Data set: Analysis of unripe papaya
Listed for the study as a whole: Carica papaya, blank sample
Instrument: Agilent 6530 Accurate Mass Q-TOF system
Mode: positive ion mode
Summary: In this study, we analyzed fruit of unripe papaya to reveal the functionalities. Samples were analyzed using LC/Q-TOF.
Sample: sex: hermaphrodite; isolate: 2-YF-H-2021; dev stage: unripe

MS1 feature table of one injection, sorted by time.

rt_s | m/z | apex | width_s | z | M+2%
2475 | 705.517 | 1.4e3 | 23 | - | -
2475 | 398.229 | 1.5e3 | 8 | - | -
2476 | 130.050 | 1.5e3 | 40 | - | -
2477 | 704.513 | 2.2e3 | 49 | - | -
2477 | 420.319 | 1.4e3 | 2 | - | -
2478 | 817.619 | 4.0e3 | 22 | - | -
2478 | 746.562 | 1.8e3 | 7 | - | -
2479 | 537.530 | 1.5e3 | 14 | - | -
2479 | 674.435 | 1.6e3 | 5 | - | -
2480 | 732.547 | 3.4e3 | 17 | 1 | -
2480 | 228.194 | 2.3e3 | 28 | - | -
2480 | 785.583 | 2.8e3 | 28 | - | -
2481 | 818.626 | 2.2e3 | 23 | - | -
2481 | 339.343 | 1.4e3 | 17 | - | -
2481 | 571.926 | 1.6e3 | 9 | - | -
2482 | 571.426 | 2.1e3 | 11 | - | -
2482 | 746.562 | 2.4e3 | 14 | - | -
2482 | 1407.988 | 1.9e3 | 12 | 1 | -
2483 | 674.437 | 2.2e3 | 13 | - | -
2484 | 606.335 | 1.3e3 | 4 | - | -
2484 | 772.579 | 1.9e3 | 23 | - | -
2484 | 760.871 | 1.8e3 | 1 | - | -
2484 | 677.453 | 2.2e3 | 13 | - | -
2485 | 184.073 | 1.7e3 | 14 | - | -
2485 | 708.487 | 1.6e3 | 20 | - | -
2485 | 782.561 | 4.1e3 | 31 | - | -
2485 | 678.465 | 2.3e3 | 13 | - | -
2485 | 576.500 | 1.9e3 | 7 | - | -
2486 | 653.437 | 1.3e3 | 2 | - | -
2486 | 704.494 | 2.1e3 | 11 | - | -
2486 | 637.425 | 2.1e3 | 11 | - | -
2486 | 606.333 | 1.5e3 | 6 | - | -
2487 | 718.530 | 4.1e3 | 15 | 1 | -
2487 | 592.320 | 2.4e3 | 13 | - | -
2487 | 783.565 | 2.0e3 | 24 | - | -
2487 | 688.395 | 1.7e3 | 9 | - | -
2488 | 704.505 | 1.9e3 | 13 | - | -
2488 | 672.422 | 1.6e3 | 4 | - | -
2488 | 744.547 | 1.4e3 | 11 | 1 | -
2488 | 594.343 | 1.5e3 | 8 | - | -
2489 | 667.431 | 1.3e3 | 9 | - | -
2489 | 717.520 | 2.8e3 | 18 | - | -
2489 | 742.534 | 1.6e3 | 5 | - | -
2490 | 552.289 | 1.6e3 | 12 | - | -
2490 | 392.284 | 1.5e3 | 13 | - | -
2490 | 688.397 | 1.4e3 | 10 | - | -
2490 | 279.157 | 1.3e3 | 22 | - | -
2491 | 549.413 | 1.8e3 | 12 | 1 | -
2491 | 688.403 | 1.4e3 | 4 | - | -
2491 | 666.430 | 3.2e3 | 12 | - | -
2492 | 608.386 | 3.2e3 | 12 | - | -
2492 | 634.403 | 1.6e3 | 11 | - | -
2492 | 744.546 | 1.3e3 | 4 | - | -
2493 | 672.416 | 1.5e3 | 16 | - | -
2494 | 398.230 | 1.4e3 | 13 | - | -
2494 | 577.512 | 2.9e3 | 16 | 1 | -
2495 | 609.390 | 1.3e3 | 12 | - | -
2496 | 172.096 | 2.1e3 | 35 | - | -
2497 | 880.585 | 2.8e3 | 19 | 1 | -
2497 | 835.529 | 1.9e3 | 14 | - | -
2497 | 857.509 | 1.6e3 | 15 | 1 | -
2498 | 261.107 | 1.3e3 | 6 | - | -
2500 | 690.494 | 2.3e3 | 15 | - | -
2500 | 817.618 | 1.4e3 | 8 | - | -
2501 | 118.086 | 3.7e3 | 39 | - | -
2501 | 127.071 | 1.3e3 | 4 | - | -
2502 | 691.495 | 1.4e3 | 21 | - | -
2502 | 155.139 | 1.3e3 | 4 | - | -
2503 | 527.401 | 1.4e3 | 12 | - | -
2503 | 420.316 | 2.2e3 | 30 | - | -
2503 | 527.396 | 1.6e3 | 5 | - | -
2504 | 715.505 | 1.6e3 | 21 | - | -
2506 | 228.193 | 1.7e3 | 12 | - | -
2506 | 338.339 | 1.5e3 | 6 | - | -
2507 | 368.422 | 1.5e3 | 20 | - | -
2509 | 714.502 | 3.0e3 | 35 | - | -
2511 | 230.245 | 1.5e3 | 10 | - | -
2511 | 338.338 | 1.3e3 | 8 | - | -
2512 | 130.158 | 1.5e3 | 20 | - | -
2514 | 141.112 | 2.4e3 | 20 | - | -
2515 | 690.497 | 2.1e3 | 18 | - | -
2515 | 450.355 | 1.3e3 | 19 | - | -
2515 | 175.105 | 1.3e3 | 4 | - | -
2516 | 130.049 | 1.7e3 | 39 | - | -
2520 | 796.526 | 1.9e3 | 4 | - | -
2521 | 228.194 | 1.9e3 | 27 | - | -
2521 | 261.108 | 2.9e3 | 44 | 1 | -
2522 | 450.353 | 1.7e3 | 22 | - | -
2524 | 230.246 | 1.5e3 | 10 | - | -
2526 | 172.097 | 2.2e3 | 11 | - | -
2527 | 239.127 | 4.1e3 | 64 | - | -
2527 | 114.090 | 1.5e3 | 33 | - | -
2527 | 270.168 | 1.5e3 | 20 | - | -
2528 | 163.074 | 3.8e3 | 163 | - | -
2538 | 172.096 | 2.2e3 | 16 | - | -
2541 | 130.049 | 1.4e3 | 11 | - | -
2546 | 163.130 | 4.4e3 | 88 | - | -
2546 | 261.108 | 2.0e3 | 6 | - | -
2546 | 223.985 | 1.8e3 | 3 | - | -
2547 | 168.051 | 1.6e3 | 4 | - | -
2548 | 114.090 | 1.3e3 | 7 | - | -
2555 | 153.032 | 2.2e3 | 4 | - | -
2556 | 337.968 | 1.5e3 | 6 | - | -
2556 | 239.126 | 2.9e3 | 8 | - | -
2557 | 129.021 | 2.4e3 | 16 | - | -
2557 | 185.069 | 1.5e3 | 2 | - | -
2557 | 152.036 | 3.0e3 | 22 | - | -
2558 | 66.019 | 2.0e3 | 20 | - | -
2558 | 185.064 | 2.1e3 | 16 | - | -
2559 | 267.012 | 1.4e3 | 10 | - | -
2559 | 169.052 | 2.0e3 | 13 | - | -
2559 | 337.967 | 1.8e3 | 8 | - | -
2559 | 266.015 | 1.6e3 | 14 | - | -
2560 | 241.002 | 3.2e3 | 15 | - | -
2560 | 225.986 | 4.4e3 | 16 | - | -
2560 | 296.940 | 2.2e3 | 13 | - | -
2560 | 184.968 | 2.4e3 | 3 | - | -
2560 | 68.982 | 2.1e3 | 22 | - | -
2561 | 153.032 | 2.8e3 | 17 | - | -
2561 | 268.948 | 1.5e3 | 9 | - | -
2561 | 172.094 | 1.3e3 | 7 | - | -
2561 | 170.048 | 1.7e3 | 11 | - | -
2562 | 265.013 | 3.4e3 | 17 | - | -
2562 | 183.962 | 2.3e3 | 16 | - | -
2562 | 185.067 | 1.9e3 | 2 | - | -
2562 | 257.937 | 1.5e3 | 8 | - | -
2562 | 282.028 | 1.7e3 | 16 | - | -
2564 | 128.023 | 2.9e3 | 24 | - | -
2564 | 268.944 | 1.6e3 | 4 | - | -
2565 | 169.049 | 2.5e3 | 9 | - | -
2565 | 128.070 | 1.3e3 | 11 | - | -
2567 | 312.919 | 1.8e3 | 6 | - | -
2568 | 184.978 | 2.3e3 | 5 | - | -
2569 | 312.918 | 1.7e3 | 4 | - | -
2569 | 185.062 | 1.5e3 | 2 | - | -
2570 | 257.940 | 1.7e3 | 9 | - | -
2570 | 185.066 | 1.4e3 | 4 | - | -
2570 | 129.021 | 1.7e3 | 9 | - | -
2571 | 99.969 | 2.5e3 | 21 | - | -
2571 | 169.050 | 1.6e3 | 9 | - | -
2571 | 328.893 | 1.3e3 | 2 | - | -
2573 | 312.917 | 1.7e3 | 3 | - | -
2573 | 143.958 | 2.5e3 | 29 | - | -
2573 | 184.982 | 2.3e3 | 21 | - | -
2575 | 257.939 | 1.6e3 | 10 | - | -
2575 | 261.106 | 1.5e3 | 4 | - | -
2576 | 256.978 | 1.6e3 | 23 | - | -
2576 | 240.987 | 1.3e3 | 1 | - | -
2579 | 144.981 | 1.7e3 | 27 | - | -
2579 | 171.147 | 1.5e3 | 15 | - | -
2579 | 214.915 | 3.6e3 | 21 | - | -
2579 | 239.964 | 4.0e3 | 29 | - | -
2584 | 140.961 | 1.7e3 | 16 | - | -
2587 | 261.107 | 1.5e3 | 26 | - | -
2592 | 140.963 | 2.2e3 | 2 | - | -
2593 | 129.021 | 1.4e3 | 21 | - | -
2595 | 239.128 | 2.1e3 | 14 | 1 | -
2596 | 239.965 | 2.3e3 | 16 | - | -
2600 | 140.960 | 2.1e3 | 11 | - | -
2601 | 182.966 | 2.0e3 | 4 | - | -
2601 | 151.947 | 1.3e3 | 4 | - | -
2601 | 140.960 | 1.9e3 | 10 | - | -
2601 | 214.914 | 2.1e3 | 22 | - | -
2602 | 255.936 | 1.5e3 | 4 | - | -
2603 | 239.130 | 2.1e3 | 1 | - | -
2604 | 182.965 | 2.2e3 | 2 | - | -
2604 | 149.951 | 1.9e3 | 2 | - | -
2604 | 184.981 | 1.3e3 | 1 | - | -
2607 | 239.126 | 1.7e3 | 2 | - | -
2607 | 224.989 | 1.6e3 | 3 | - | -
2607 | 182.970 | 1.6e3 | 2 | - | -
2608 | 182.971 | 1.9e3 | 7 | - | -
2610 | 184.981 | 1.3e3 | 4 | - | -
2611 | 140.962 | 1.5e3 | 2 | - | -
2614 | 239.127 | 1.9e3 | 10 | - | -
2614 | 239.964 | 1.6e3 | 7 | - | -
2616 | 230.886 | 1.3e3 | 1 | - | -
2619 | 128.023 | 1.5e3 | 30 | - | -
2624 | 239.128 | 1.7e3 | 11 | - | -
2624 | 152.035 | 1.6e3 | 67 | - | -
2625 | 151.948 | 2.4e3 | 24 | - | -
2626 | 239.964 | 1.4e3 | 14 | - | -
2628 | 153.947 | 1.5e3 | 24 | - | -
2628 | 144.981 | 4.2e3 | 82 | - | -
2632 | 182.974 | 1.9e3 | 6 | - | -
2635 | 158.970 | 2.0e3 | 23 | - | -
2636 | 146.979 | 2.4e3 | 56 | - | -
2637 | 214.913 | 1.9e3 | 14 | - | -
2637 | 122.963 | 1.4e3 | 18 | - | -
2637 | 182.972 | 1.8e3 | 5 | - | -
2638 | 182.968 | 2.0e3 | 3 | - | -
2638 | 214.910 | 1.3e3 | 3 | - | -
2638 | 239.127 | 1.6e3 | 10 | - | -
2638 | 153.948 | 1.6e3 | 34 | - | -
2638 | 140.959 | 1.3e3 | 4 | - | -
2639 | 151.948 | 2.3e3 | 14 | - | -
2640 | 163.074 | 1.4e3 | 9 | - | -
2641 | 239.964 | 1.3e3 | 2 | - | -
2643 | 182.974 | 2.1e3 | 4 | - | -
2644 | 158.970 | 2.2e3 | 16 | - | -
